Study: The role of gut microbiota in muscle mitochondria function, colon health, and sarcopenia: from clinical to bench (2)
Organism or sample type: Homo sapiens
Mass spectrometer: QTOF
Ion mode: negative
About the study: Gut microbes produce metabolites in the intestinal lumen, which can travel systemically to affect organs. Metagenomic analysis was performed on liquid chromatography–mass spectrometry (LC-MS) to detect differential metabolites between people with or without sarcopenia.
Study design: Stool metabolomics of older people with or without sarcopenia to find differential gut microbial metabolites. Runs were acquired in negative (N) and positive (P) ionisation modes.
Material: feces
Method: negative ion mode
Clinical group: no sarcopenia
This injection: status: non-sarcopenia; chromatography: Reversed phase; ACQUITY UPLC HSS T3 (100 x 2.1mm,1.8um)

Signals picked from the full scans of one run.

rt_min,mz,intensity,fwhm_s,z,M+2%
7.00,572.183,4.0e2,6,-,-
7.00,119.947,3.5e2,8,-,-
7.00,194.956,2.5e2,6,-,-
7.01,531.298,4.7e2,14,-,-
7.01,393.276,4.5e2,7,-,-
7.01,965.467,3.3e2,3,-,-
7.02,405.263,5.8e2,2,-,-
7.02,410.230,4.6e2,5,-,-
7.02,591.190,3.4e2,2,-,-
7.02,211.000,3.4e2,8,-,-
7.02,509.191,3.1e2,4,-,-
7.03,194.928,5.1e2,10,-,-
7.03,492.331,5.0e2,2,-,-
7.03,652.296,3.6e2,5,-,-
7.04,1064.565,3.4e2,2,-,-
7.05,498.288,1.1e3,4,1,-
7.07,556.121,5.8e2,3,-,-
7.07,515.303,2.8e2,6,-,-
7.08,454.279,1.1e3,3,-,-
7.08,449.242,8.5e2,3,-,-
7.08,487.271,8.0e2,3,1,-
7.08,509.309,6.4e2,11,-,-
7.08,573.194,4.8e2,3,-,-
7.08,511.232,4.6e2,4,-,-
7.08,428.217,3.5e2,3,-,-
7.08,439.268,3.4e2,9,-,-
7.08,483.295,3.2e2,6,-,-
7.08,155.865,9.7e2,13,-,-
7.08,473.287,8.1e2,4,-,-
7.08,423.274,3.4e2,14,-,-
7.08,537.340,3.3e2,3,-,-
7.08,269.176,2.8e2,3,-,-
7.09,553.319,6.0e2,6,-,-
7.09,487.318,5.8e2,6,-,-
7.09,514.337,5.8e2,7,-,-
7.09,467.276,3.5e2,8,-,-
7.09,224.826,3.3e2,5,-,-
7.09,499.916,2.9e2,5,-,-
7.10,155.144,8.3e2,41,-,-
7.10,364.938,2.5e2,7,-,-
